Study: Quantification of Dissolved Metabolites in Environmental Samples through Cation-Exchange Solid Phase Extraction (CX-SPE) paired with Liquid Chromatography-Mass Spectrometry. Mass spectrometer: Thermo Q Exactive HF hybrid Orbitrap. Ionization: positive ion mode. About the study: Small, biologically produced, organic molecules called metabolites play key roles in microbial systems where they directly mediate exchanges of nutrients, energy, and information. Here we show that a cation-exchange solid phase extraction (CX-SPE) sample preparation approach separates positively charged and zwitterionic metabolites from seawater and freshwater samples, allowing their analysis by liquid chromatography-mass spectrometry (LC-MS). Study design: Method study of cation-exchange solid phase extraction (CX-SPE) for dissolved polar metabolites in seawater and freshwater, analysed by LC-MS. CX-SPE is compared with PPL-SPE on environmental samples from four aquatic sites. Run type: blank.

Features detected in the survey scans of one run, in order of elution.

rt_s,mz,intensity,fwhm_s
89,295.133,1.5e5,9
89,460.270,1.1e5,33
89,327.123,6.9e4,9
89,344.222,5.7e4,9
89,392.243,5.0e4,7
89,350.083,4.8e4,6
89,388.176,4.7e4,8
89,484.180,4.6e4,6
89,318.116,4.5e4,6
90,372.181,9.4e4,16
90,388.212,9.0e4,17
90,341.218,9.0e4,7
90,311.186,8.8e4,9
90,316.064,7.5e4,7
90,390.227,6.6e4,9
90,380.207,6.4e4,11
90,474.269,6.1e4,17
90,401.207,5.4e4,9
90,385.176,5.1e4,5
91,227.102,1.6e5,7
91,364.212,1.4e5,24
91,317.139,1.3e5,18
91,350.233,1.1e5,18
91,310.144,9.4e4,7
91,338.186,9.2e4,5
91,370.202,8.5e4,11
91,338.142,7.6e4,7
91,386.196,6.6e4,15
91,392.207,6.5e4,13
91,382.222,6.5e4,6
91,316.100,6.2e4,5
91,313.107,5.9e4,4
91,291.102,5.8e4,4
91,356.150,4.9e4,8
91,374.233,4.8e4,6
91,340.191,4.4e4,6
92,297.112,1.6e5,9
92,361.212,9.7e4,12
92,355.166,9.7e4,7
92,422.142,9.4e4,8
92,309.112,6.7e4,8
92,304.100,6.4e4,5
92,288.196,5.7e4,5
94,279.102,1.7e5,9
94,280.064,1.5e5,6
94,374.196,1.2e5,14
94,340.156,1.2e5,11
94,375.191,9.3e4,11
94,363.191,9.3e4,19
94,307.154,7.5e4,9
94,405.054,6.3e4,89
95,346.202,1.8e5,23
95,336.217,1.7e5,26
95,322.165,1.6e5,30
95,303.159,1.5e5,19
95,278.212,1.3e5,7
95,243.138,1.2e5,10
95,341.080,1.1e5,6
95,356.186,1.1e5,13
95,277.155,1.1e5,9
95,296.128,1.1e5,8
95,329.139,9.8e4,11
95,333.170,8.7e4,11
95,326.139,8.6e4,8
95,366.191,8.4e4,12
96,350.196,1.8e5,24
96,318.207,1.8e5,16
96,511.157,1.7e5,5
96,348.217,1.6e5,15
96,376.212,1.6e5,13
96,328.155,1.5e5,21
96,277.144,1.5e5,30
96,320.149,1.4e5,25
96,347.196,1.4e5,15
96,285.149,1.4e5,11
96,274.180,1.3e5,19
96,305.138,1.2e5,18
96,317.195,1.2e5,7
96,314.211,1.2e5,9
96,315.159,1.1e5,14
96,331.154,1.1e5,13
96,291.123,1.0e5,17
96,319.191,8.8e4,12
96,362.233,8.7e4,12
96,421.200,8.4e4,95
96,377.207,8.4e4,12
96,405.201,8.1e4,14
96,324.238,7.9e4,6
96,321.170,7.5e4,9
96,247.169,7.3e4,6
96,372.217,6.8e4,12
96,329.174,6.1e4,11
97,287.128,1.8e5,16
97,330.170,1.7e5,31
97,249.149,1.7e5,15
97,334.165,1.7e5,28
97,273.112,1.7e5,19
97,105.045,1.5e5,79
97,239.164,1.5e5,10
97,239.111,1.4e5,17
